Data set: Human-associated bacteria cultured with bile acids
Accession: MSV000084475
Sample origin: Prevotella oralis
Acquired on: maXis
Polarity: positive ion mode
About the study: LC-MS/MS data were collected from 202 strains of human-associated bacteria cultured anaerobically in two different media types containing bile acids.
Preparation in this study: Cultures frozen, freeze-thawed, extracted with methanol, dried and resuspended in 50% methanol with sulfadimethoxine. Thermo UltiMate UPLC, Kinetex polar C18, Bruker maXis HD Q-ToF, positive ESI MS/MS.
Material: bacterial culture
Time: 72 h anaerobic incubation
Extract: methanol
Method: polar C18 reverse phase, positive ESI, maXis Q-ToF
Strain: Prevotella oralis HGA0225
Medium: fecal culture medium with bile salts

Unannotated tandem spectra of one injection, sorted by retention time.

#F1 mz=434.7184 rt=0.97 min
m_z <- c(100.0398, 112.0866, 129.1026, 141.1011, 166.0495, 169.1003, 171.0779, 173.1199, 187.1092, 194.0405, 197.1031, 211.1028, 214.1265, 240.1326, 244.1290, 268.1305, 299.1625, 302.1239, 313.1479, 314.1231, 333.1396, 334.1507, 339.1621, 362.1865, 369.1896, 414.1983, 427.2475, 428.2574)
intensity <- c(395, 494, 390, 494, 390, 439, 724, 428, 412, 340, 982, 395, 653, 599, 807, 489, 692, 379, 521, 340, 401, 368, 423, 505, 362, 412, 999, 483)

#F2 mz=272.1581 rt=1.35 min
m_z <- c(84.0465, 84.0818, 93.0722, 99.0432, 109.9912, 112.0844, 114.0541, 116.0710, 129.1037, 133.0137, 137.0974, 152.0903, 155.0308, 164.0560, 165.0649, 165.1017, 167.0432, 170.0224, 170.0732, 173.0925, 174.0958, 186.2193, 188.0825, 188.1116, 198.0379, 199.9997, 200.0595, 211.1097)
intensity <- c(55, 74, 51, 43, 48, 66, 46, 999, 120, 38, 38, 42, 42, 39, 46, 39, 38, 46, 45, 399, 79, 74, 42, 37, 49, 51, 45, 38)

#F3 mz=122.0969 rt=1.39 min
m_z <- c(77.0396, 78.9956, 79.0539, 79.9838, 80.0569, 80.9434, 91.0535, 95.0496, 96.0683, 96.9959, 97.0757, 99.9518, 103.0547, 104.0599, 105.0436, 105.0702, 109.9410)
intensity <- c(332, 57, 450, 43, 45, 49, 100, 211, 79, 39, 42, 90, 492, 56, 91, 999, 39)

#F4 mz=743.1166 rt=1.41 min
m_z <- c(105.0722, 108.0789, 122.0975, 180.0662, 226.1172, 242.1088, 243.1553, 260.1219, 262.0954, 267.0925, 272.0165, 282.8273, 286.0802, 346.1243, 364.1529, 444.0813, 456.0065, 463.7348, 498.1536, 523.0934, 552.4012, 565.4812, 587.1982, 622.0303, 623.0322, 624.0375, 661.3985, 665.0515)
intensity <- c(89, 51, 461, 51, 51, 56, 48, 60, 46, 46, 66, 77, 49, 51, 49, 57, 50, 46, 51, 58, 69, 62, 50, 999, 223, 59, 56, 56)

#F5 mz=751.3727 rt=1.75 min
m_z <- c(86.0960, 130.0888, 147.1132, 244.1665, 279.1390, 280.1544, 301.1880, 344.9620, 352.1620, 383.0643, 387.0260, 389.1263, 428.1869, 442.8500, 469.2957, 487.1013, 487.1432, 524.1738, 532.1905, 544.1866, 608.8686, 622.0269, 628.2784, 684.2608, 705.0311, 711.9855, 718.8125, 751.3693)
intensity <- c(121, 109, 109, 162, 118, 121, 100, 112, 109, 105, 96, 162, 107, 98, 96, 114, 105, 112, 123, 98, 112, 164, 105, 132, 168, 130, 121, 999)

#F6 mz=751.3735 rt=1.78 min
m_z <- c(185.0465, 189.1249, 226.0791, 250.1282, 252.1312, 301.1842, 354.9980, 380.1569, 384.0725, 391.0102, 409.0604, 438.2124, 451.1893, 469.2947, 470.2788, 494.0510, 526.3080, 528.3259, 555.0912, 558.1651, 565.6466, 572.9965, 581.7380, 617.0656, 629.1697, 691.9315, 693.9284, 751.3715)
intensity <- c(103, 75, 77, 96, 79, 159, 79, 105, 99, 99, 93, 110, 94, 108, 87, 74, 75, 89, 84, 79, 82, 81, 96, 117, 77, 103, 98, 999)

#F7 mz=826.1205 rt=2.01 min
m_z <- c(188.0712, 189.0756, 205.0974, 622.0287, 623.0356)
intensity <- c(383, 49, 116, 999, 147)

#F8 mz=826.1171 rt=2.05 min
m_z <- c(188.0711, 189.0750, 205.0967, 622.0280, 623.0327)
intensity <- c(407, 35, 149, 999, 143)

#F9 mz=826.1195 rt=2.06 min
m_z <- c(146.0598, 188.0701, 189.0737, 205.0980, 206.1006, 540.0007, 622.0289, 623.0332)
intensity <- c(47, 543, 50, 96, 45, 35, 999, 190)

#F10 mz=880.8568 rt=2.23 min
m_z <- c(129.1082, 258.1031, 260.1228, 300.1210, 331.1393, 343.1626, 444.1745, 458.2073, 557.2239, 595.1412, 659.2710, 659.7773, 673.6281, 713.2203, 770.3522, 775.3401, 787.8209, 788.3271, 788.8148, 789.3292, 803.9208, 846.3704, 870.8560, 871.3966, 877.3547, 878.3345, 878.9753, 880.8572)
intensity <- c(112, 193, 159, 279, 110, 140, 301, 116, 151, 146, 240, 183, 120, 128, 126, 326, 537, 283, 334, 301, 110, 130, 110, 128, 146, 118, 122, 999)

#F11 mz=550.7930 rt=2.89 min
m_z <- c(86.0962, 120.0794, 133.0608, 136.0758, 137.0786, 155.0812, 183.1488, 212.1018, 213.0875, 217.1338, 230.1134, 231.1162, 235.1437, 240.1674, 245.1278, 252.1320, 263.1354, 323.1739, 337.2221, 338.2237, 360.1915, 365.2179, 366.2242, 399.2049, 400.2099, 484.2997, 507.2617, 527.2264)
intensity <- c(96, 49, 37, 301, 37, 97, 125, 40, 126, 125, 999, 134, 139, 83, 140, 119, 41, 35, 379, 54, 89, 289, 71, 93, 36, 34, 42, 33)

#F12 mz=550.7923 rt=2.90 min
m_z <- c(86.0956, 127.0842, 133.0605, 136.0755, 155.0826, 167.0817, 183.1501, 213.0873, 214.0913, 217.1334, 230.1137, 231.1159, 235.1451, 240.1715, 245.1266, 246.1441, 252.1356, 253.1428, 261.1221, 263.1419, 269.1586, 337.2235, 338.2260, 360.1905, 365.2162, 366.2272, 399.2042, 462.2625)
intensity <- c(40, 63, 128, 219, 40, 41, 133, 171, 45, 106, 999, 252, 270, 86, 172, 41, 172, 48, 47, 124, 40, 512, 173, 41, 274, 81, 46, 42)

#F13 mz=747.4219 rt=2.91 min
m_z <- c(110.0713, 116.0681, 147.0789, 155.0840, 155.1211, 200.1399, 201.1455, 213.0923, 213.1243, 214.1275, 215.1309, 217.0822, 228.1358, 230.1174, 284.1300, 288.1172, 313.1959, 331.1865, 437.2361, 443.0619, 503.1837, 512.2878, 528.2993, 528.7985, 633.8558, 634.3521, 634.8621, 635.3511)
intensity <- c(52, 128, 61, 47, 53, 233, 47, 58, 999, 134, 54, 61, 103, 76, 54, 53, 47, 46, 53, 50, 59, 47, 62, 79, 448, 353, 240, 54)

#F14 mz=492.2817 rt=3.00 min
m_z <- c(126.0578, 140.0693, 157.1022, 169.1309, 182.1044, 183.1566, 185.0887, 197.1283, 199.1051, 202.1174, 212.1038, 227.0689, 230.1156, 249.1216, 253.1951, 263.1400, 268.1991, 288.8716, 296.2007, 297.1984, 327.1717, 337.1315, 340.0683, 360.1938, 361.2012, 394.9177, 409.2110, 461.2829)
intensity <- c(215, 268, 210, 522, 173, 168, 254, 939, 191, 260, 189, 181, 225, 246, 184, 999, 176, 173, 480, 163, 346, 173, 150, 734, 262, 152, 362, 254)

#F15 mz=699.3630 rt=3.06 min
m_z <- c(86.0967, 116.0729, 117.0723, 130.0485, 136.0741, 155.0818, 169.1321, 170.1403, 189.0868, 214.1275, 214.1459, 284.1290, 326.2097, 336.1238, 369.2147, 409.2121, 437.2053, 489.8909, 491.2879, 510.7988, 568.2012, 579.3246, 579.8300, 580.3295, 627.8480, 650.8328, 651.3376, 699.3643)
intensity <- c(30, 29, 17, 14, 16, 16, 37, 14, 12, 12, 12, 17, 13, 18, 13, 21, 28, 12, 14, 14, 14, 70, 53, 29, 17, 90, 51, 999)

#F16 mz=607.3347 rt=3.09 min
m_z <- c(86.0962, 133.0614, 136.0777, 155.0814, 183.1484, 185.1650, 211.1432, 213.0864, 213.1584, 217.1356, 230.1136, 231.1182, 245.1284, 252.1345, 284.1263, 337.2227, 338.2228, 365.2194, 366.2180, 388.1864, 399.1998, 512.2828, 594.3256)
intensity <- c(78, 32, 100, 66, 87, 85, 35, 85, 108, 41, 999, 97, 61, 82, 43, 219, 58, 166, 50, 33, 48, 35, 62)

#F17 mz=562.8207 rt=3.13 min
m_z <- c(120.0776, 136.0788, 149.0677, 172.0935, 181.1009, 185.1683, 193.1259, 199.1425, 211.1450, 217.1399, 239.1030, 245.1155, 246.1183, 252.0569, 296.1803, 309.8363, 310.8575, 355.1551, 357.1531, 388.9807, 403.1174, 456.2635, 490.7065, 500.1249, 510.1692, 518.9967, 524.3196, 555.3226)
intensity <- c(128, 190, 125, 138, 143, 121, 118, 404, 207, 153, 133, 999, 293, 150, 125, 123, 118, 204, 153, 133, 121, 187, 130, 125, 130, 160, 123, 194)

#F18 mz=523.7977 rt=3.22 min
m_z <- c(110.0716, 111.0731, 115.0868, 130.0626, 157.0809, 164.9331, 194.1150, 226.2246, 229.1552, 230.1585, 251.1505, 252.1525, 273.1787, 313.1380, 323.1350, 327.1579, 336.7111, 339.1814, 364.2286, 366.1784, 418.9382, 449.0868, 461.2929, 467.2310, 477.2068, 478.2063, 495.2248, 521.2766)
intensity <- c(316, 69, 104, 97, 72, 75, 85, 83, 999, 193, 201, 180, 76, 104, 90, 71, 76, 121, 78, 118, 75, 71, 99, 146, 322, 110, 187, 111)

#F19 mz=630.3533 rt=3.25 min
m_z <- c(110.0705, 183.1508, 187.1074, 188.1067, 215.1072, 223.1544, 229.1548, 230.1580, 251.1534, 439.2933, 458.1818, 461.2868, 571.2722, 607.3152)
intensity <- c(47, 66, 171, 35, 31, 31, 999, 98, 56, 44, 38, 53, 46, 40)

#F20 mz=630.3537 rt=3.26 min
m_z <- c(110.0715, 187.1079, 215.1024, 229.1549, 230.1579, 251.1507, 344.1455, 458.1941, 461.2896, 571.2736, 607.3187)
intensity <- c(59, 198, 43, 999, 114, 64, 34, 42, 40, 42, 32)

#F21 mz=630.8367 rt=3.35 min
m_z <- c(110.0705, 187.1082, 215.1032, 223.1555, 229.1553, 230.1592, 251.1498)
intensity <- c(66, 235, 98, 32, 999, 145, 83)

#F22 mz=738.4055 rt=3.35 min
m_z <- c(86.0959, 110.0714, 187.1440, 215.1392, 229.1165, 229.1547, 230.1563, 312.1624, 330.1641, 376.2038, 401.2422, 439.2847, 479.2614, 492.2610, 494.2315, 512.2770, 552.3762, 599.8323, 608.3152, 623.8301, 706.3541, 709.3235, 714.8320, 738.4135)
intensity <- c(74, 47, 74, 138, 32, 999, 118, 31, 76, 51, 44, 48, 30, 32, 31, 65, 40, 30, 44, 34, 36, 34, 31, 36)

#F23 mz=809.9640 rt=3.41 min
m_z <- c(263.1397, 360.1917, 361.1936, 362.1969, 459.2589)
intensity <- c(139, 999, 229, 45, 58)

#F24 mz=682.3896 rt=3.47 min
m_z <- c(101.0703, 169.1356, 173.1291, 183.1534, 197.1281, 199.1545, 200.1401, 213.0867, 226.0876, 226.1156, 263.1360, 294.1806, 296.2022, 298.1700, 311.1766, 313.1447, 340.1614, 360.1928, 361.1906, 381.8481, 395.2579, 429.7242, 453.2498, 523.6790, 567.3835, 634.9017, 636.3320, 638.3439)
intensity <- c(110, 157, 183, 107, 146, 126, 205, 119, 103, 134, 623, 151, 148, 118, 96, 96, 105, 999, 287, 103, 102, 118, 126, 100, 103, 98, 130, 125)

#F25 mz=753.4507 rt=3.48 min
m_z <- c(86.0971, 136.0391, 146.0312, 147.0875, 156.0542, 169.1355, 183.1487, 187.1405, 203.1091, 215.1075, 244.1004, 261.1457, 263.1408, 360.1900, 361.1908, 362.1845, 372.2357, 421.2909, 427.2585, 459.2389, 460.2632, 468.2572, 517.7971, 565.3065, 587.1884, 645.0195, 717.3929, 746.0762)
intensity <- c(80, 56, 59, 53, 64, 55, 63, 54, 63, 89, 51, 57, 278, 999, 280, 68, 54, 93, 55, 71, 69, 80, 76, 99, 68, 55, 58, 67)

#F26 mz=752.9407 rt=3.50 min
m_z <- c(183.1489, 189.1203, 197.1290, 213.1161, 226.9578, 243.0727, 249.1601, 260.1584, 263.1424, 264.1422, 360.1934, 361.1967, 365.2038, 377.2458, 392.2139, 418.2277, 472.3025, 604.3322, 633.6786, 638.3577, 647.3063, 650.3660, 650.7894, 673.3487, 676.8832, 726.0806, 737.4593, 751.4020)
intensity <- c(179, 74, 125, 72, 74, 91, 74, 106, 108, 84, 999, 290, 77, 78, 70, 77, 98, 74, 71, 78, 88, 72, 112, 82, 71, 71, 72, 94)

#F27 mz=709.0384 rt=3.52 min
m_z <- c(86.0982, 131.1168, 155.1227, 169.1344, 183.1111, 200.1058, 200.1398, 201.1411, 211.1409, 214.1004, 228.1352, 229.1542, 230.1133, 245.1163, 360.1889, 365.2119, 414.7436, 537.3014, 559.7867, 571.2474, 600.6599, 601.3271, 627.2994, 627.6591, 633.0054, 633.3335, 633.6626, 634.9622)
intensity <- c(350, 120, 223, 160, 164, 135, 999, 313, 160, 135, 422, 345, 170, 212, 125, 175, 151, 120, 142, 120, 118, 144, 142, 168, 415, 404, 623, 155)

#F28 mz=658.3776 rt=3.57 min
m_z <- c(101.0709, 116.0648, 120.0790, 183.1498, 195.1120, 197.1337, 212.0996, 225.1209, 245.1119, 246.1187, 279.0150, 283.1684, 310.1396, 342.1784, 357.1585, 361.1814, 369.8969, 387.1630, 424.7376, 456.2654, 460.8712, 473.1408, 477.2411, 486.2748, 555.3233, 583.3184, 584.3205, 620.3431)
intensity <- c(106, 115, 97, 160, 144, 113, 97, 109, 999, 122, 109, 106, 100, 239, 117, 102, 91, 109, 95, 204, 111, 102, 120, 106, 120, 303, 204, 104)

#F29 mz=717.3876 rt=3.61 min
m_z <- c(86.0956, 169.1334, 209.0899, 245.1141, 246.1124, 292.1339, 295.1944, 296.1926, 310.1414, 355.1585, 358.2113, 381.2154, 409.2069, 410.2186, 427.2788, 455.2625, 472.2936, 480.2876, 508.2762, 509.2771, 510.2758, 555.3286, 583.3217, 584.3268, 607.3465, 608.3433, 654.3947, 682.3913)
intensity <- c(206, 341, 59, 999, 225, 63, 52, 74, 122, 73, 75, 262, 452, 84, 101, 99, 55, 118, 470, 115, 53, 124, 591, 204, 192, 63, 54, 182)

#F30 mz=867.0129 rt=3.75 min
m_z <- c(86.0988, 136.0740, 158.9663, 209.1058, 229.1399, 230.1505, 245.1224, 280.1996, 325.1896, 329.1885, 343.1841, 356.1324, 360.1936, 361.1973, 369.2265, 426.2490, 473.2785, 474.2789, 475.2812, 528.2269, 531.3049, 572.3458, 590.7830, 624.3681, 707.3304, 768.7426, 836.4875, 865.4650)
intensity <- c(149, 102, 89, 67, 64, 72, 105, 93, 88, 61, 114, 67, 407, 189, 70, 61, 999, 187, 86, 65, 60, 128, 72, 103, 61, 74, 64, 74)

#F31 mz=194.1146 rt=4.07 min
m_z <- c(79.0526, 84.9602, 98.0125, 98.9755, 103.9562, 107.0486, 108.0542, 131.9772, 135.0452, 136.0498, 136.0751, 138.0689, 139.0558, 147.9404, 152.0922, 194.1175)
intensity <- c(63, 33, 80, 60, 74, 209, 102, 60, 999, 73, 43, 83, 59, 80, 33, 182)

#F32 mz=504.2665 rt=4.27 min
m_z <- c(94.0653, 149.0908, 156.9877, 167.1200, 203.1037, 236.9290, 237.1552, 295.2124, 341.8419, 347.9826, 354.0789, 357.2047, 366.9461, 376.8535, 382.8322, 387.2151, 394.1311, 396.2108, 409.0753, 422.5046, 442.2565, 445.2381, 450.2186, 453.2648, 486.2468, 486.9927, 488.2693, 504.2643)
intensity <- c(48, 48, 60, 35, 34, 61, 70, 34, 57, 56, 48, 43, 51, 43, 36, 36, 60, 43, 43, 51, 106, 56, 34, 57, 161, 37, 34, 999)

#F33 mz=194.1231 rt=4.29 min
m_z <- c(79.0557, 85.9438, 107.0491, 108.0516, 109.9241, 134.8935, 135.0455, 136.0472, 136.9361, 141.9720, 167.1122)
intensity <- c(67, 47, 269, 47, 34, 42, 999, 42, 60, 61, 33)

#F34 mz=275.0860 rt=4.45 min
m_z <- c(88.0751, 102.0912, 106.0842, 155.0612, 156.9456, 169.9919, 178.0801, 182.0195, 192.9139, 201.0768, 212.2351, 215.1464, 216.0404, 229.9462, 230.2429, 234.0649, 234.9224, 245.8594, 256.2657, 257.2667, 258.0457, 259.7671)
intensity <- c(513, 401, 728, 691, 439, 336, 504, 383, 513, 243, 625, 439, 327, 345, 803, 373, 345, 392, 999, 420, 457, 411)

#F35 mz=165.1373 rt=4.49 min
m_z <- c(80.9456, 84.9590, 93.0710, 95.0146, 103.0546, 113.1304, 114.0359, 116.9659, 123.0458, 139.0627)
intensity <- c(89, 999, 243, 178, 190, 87, 123, 79, 96, 128)

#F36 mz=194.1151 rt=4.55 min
m_z <- c(84.9594, 91.0573, 92.0017, 105.0715, 107.0490, 108.0520, 110.9577, 121.0629, 128.9882, 133.0601, 135.0461, 143.1160, 144.9949, 150.0897, 176.0697, 187.9230)
intensity <- c(44, 92, 69, 49, 608, 69, 57, 47, 53, 36, 999, 49, 57, 67, 40, 47)

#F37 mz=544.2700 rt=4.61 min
m_z <- c(190.9220, 199.1536, 231.1258, 244.8694, 245.9234, 255.1208, 262.9937, 280.1294, 284.9083, 285.1826, 298.8783, 321.8642, 331.2213, 387.8593, 397.2769, 445.2114, 524.0446, 526.2499, 544.2714)
intensity <- c(77, 188, 88, 105, 77, 127, 58, 86, 149, 110, 110, 63, 83, 63, 75, 135, 80, 66, 999)

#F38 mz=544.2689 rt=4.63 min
m_z <- c(99.9838, 121.1047, 132.9860, 196.9275, 206.9518, 209.9850, 212.9468, 231.1659, 287.0715, 299.1398, 317.8169, 328.9642, 359.0447, 363.7984, 364.8553, 364.8997, 365.1104, 374.8857, 377.1192, 380.8853, 381.1761, 434.9734, 450.8782, 453.7205, 461.2014, 520.6889, 526.3413, 544.2729)
intensity <- c(72, 135, 90, 140, 110, 85, 130, 107, 75, 85, 117, 92, 92, 82, 80, 87, 175, 127, 90, 97, 77, 140, 105, 90, 80, 105, 110, 999)

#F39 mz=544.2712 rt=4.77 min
m_z <- c(86.0969, 155.0106, 216.1790, 244.9863, 248.1435, 250.9470, 262.9158, 278.9671, 284.8895, 294.8959, 297.7330, 302.1369, 332.8949, 340.2761, 344.8984, 361.8087, 364.8845, 372.3276, 392.1602, 393.9183, 400.8745, 405.2493, 413.0227, 414.8498, 451.2590, 475.9154, 513.1574, 544.2656)
intensity <- c(24, 29, 24, 18, 20, 28, 20, 29, 33, 25, 29, 28, 19, 22, 27, 24, 25, 20, 22, 29, 19, 22, 18, 45, 24, 29, 31, 999)

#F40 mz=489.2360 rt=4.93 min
m_z <- c(80.9485, 128.9512, 136.0098, 137.0971, 161.1341, 189.0638, 227.1385, 233.1295, 337.2469, 393.2136, 415.2439, 420.7213, 428.2206, 429.2271, 431.2804, 432.2851, 433.2343, 434.2429, 447.2433, 448.2273, 449.2962, 453.2625, 454.2702, 456.2464, 465.2507, 466.2523, 483.2685, 489.2348)
intensity <- c(680, 66, 94, 66, 81, 63, 84, 61, 141, 97, 92, 65, 62, 102, 907, 97, 380, 79, 572, 72, 61, 401, 272, 75, 999, 192, 92, 71)

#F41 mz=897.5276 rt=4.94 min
m_z <- c(80.9495, 82.9447, 120.0830, 275.1602, 431.2721, 432.2842, 453.2621, 454.2700, 465.2585, 489.1660, 489.2361, 490.2366, 491.2314, 492.2360, 683.3658, 788.1689, 855.5134, 861.5403)
intensity <- c(91, 48, 31, 51, 102, 37, 95, 69, 45, 36, 999, 240, 424, 67, 32, 33, 48, 54)

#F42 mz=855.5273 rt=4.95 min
m_z <- c(120.0828, 129.1046, 197.1322, 209.0790, 229.1340, 281.1153, 295.2276, 316.2141, 355.2659, 356.2635, 373.1403, 431.2804, 432.2898, 447.2416, 448.2444, 453.2211, 453.2683, 465.2533, 466.2205, 474.2652, 483.2501, 493.2529, 499.2547, 516.9141, 533.7353, 651.2855, 652.3554, 855.5268)
intensity <- c(64, 76, 60, 53, 85, 61, 60, 51, 84, 53, 53, 123, 92, 558, 124, 71, 156, 541, 51, 51, 108, 51, 49, 68, 61, 68, 53, 999)

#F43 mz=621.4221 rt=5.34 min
m_z <- c(125.9911, 248.9176, 267.9489, 289.9433, 310.0200, 310.9947, 316.9416, 331.9584, 351.9660, 353.9550, 371.9667, 373.9607, 391.9734, 393.9729, 395.9693, 411.9815, 413.9786, 415.9706, 455.9797, 457.9833, 475.9903, 477.9896, 478.9836, 540.0072, 541.0084, 558.0163, 559.0179, 621.4222)
intensity <- c(93, 69, 79, 74, 71, 79, 80, 124, 77, 74, 91, 101, 107, 485, 148, 95, 401, 129, 220, 76, 304, 477, 118, 999, 269, 604, 80, 251)

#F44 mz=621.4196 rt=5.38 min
m_z <- c(80.9522, 168.0051, 185.9559, 260.9416, 267.9376, 270.9750, 287.9476, 289.9422, 311.9490, 331.9620, 351.9562, 353.9616, 373.9633, 393.9675, 413.9696, 415.9809, 416.9774, 455.9875, 457.9783, 475.9911, 476.9898, 477.9894, 496.0042, 540.0079, 540.9459, 541.0143, 558.0157, 621.4139)
intensity <- c(50, 58, 75, 55, 49, 81, 73, 50, 52, 99, 76, 103, 59, 200, 118, 133, 55, 148, 139, 175, 58, 319, 50, 999, 45, 130, 245, 201)

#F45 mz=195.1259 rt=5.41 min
m_z <- c(106.0740, 107.0495, 108.0491, 135.0453, 136.0459, 136.0723, 138.0714, 151.0056, 151.0864)
intensity <- c(34, 415, 78, 999, 90, 44, 74, 55, 55)

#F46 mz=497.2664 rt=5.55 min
m_z <- c(83.0600, 84.9071, 90.9769, 142.9990, 157.0816, 162.0171, 185.0168, 226.0001, 226.9098, 233.1316, 251.0528, 272.9018, 276.1085, 295.0826, 312.8793, 318.8781, 319.1402, 332.7931, 333.2042, 334.8247, 340.1884, 365.1047, 414.9803, 437.1907, 438.1991, 453.1543, 465.2845, 489.1671)
intensity <- c(331, 44, 43, 53, 47, 53, 38, 50, 56, 46, 47, 83, 37, 78, 53, 48, 40, 51, 50, 47, 57, 56, 48, 999, 141, 127, 71, 78)

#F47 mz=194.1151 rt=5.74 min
m_z <- c(107.0510, 114.9231, 135.0431, 135.0791, 136.0470, 136.0640, 136.9282, 141.9630, 167.0706, 171.0192, 194.1166)
intensity <- c(590, 45, 999, 77, 56, 66, 86, 81, 77, 62, 71)

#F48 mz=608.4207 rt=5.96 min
m_z <- c(247.1672, 357.2791, 358.2817, 359.2851, 394.2681, 403.2709, 412.2661, 431.2458, 432.2545, 449.2568, 450.2619, 467.2657, 468.2656, 608.4196)
intensity <- c(44, 999, 359, 78, 69, 37, 31, 166, 51, 177, 34, 183, 50, 53)

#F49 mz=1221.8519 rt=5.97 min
m_z <- c(357.2785, 435.2406, 437.2620, 438.2647, 439.2738, 823.5430, 824.5409, 825.5544, 826.5450, 829.5554, 830.5601, 831.5724, 832.5593)
intensity <- c(47, 43, 480, 117, 86, 45, 128, 130, 54, 999, 540, 127, 43)

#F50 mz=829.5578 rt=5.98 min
m_z <- c(184.0733, 340.2598, 415.2821, 436.2621, 437.1908, 437.2650, 438.1960, 438.2680, 439.2768, 440.2805, 456.2908, 457.3013, 757.5182, 829.5545)
intensity <- c(147, 31, 113, 33, 308, 999, 82, 276, 269, 71, 44, 34, 34, 115)

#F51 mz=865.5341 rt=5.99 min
m_z <- c(80.9488, 82.9449, 131.0683, 158.9688, 184.0649, 437.2650, 438.2710, 473.2404, 474.2477, 475.2391, 476.2395, 478.2849, 503.2227, 549.8533, 569.2399)
intensity <- c(224, 97, 33, 34, 35, 403, 95, 999, 266, 184, 77, 47, 38, 40, 46)
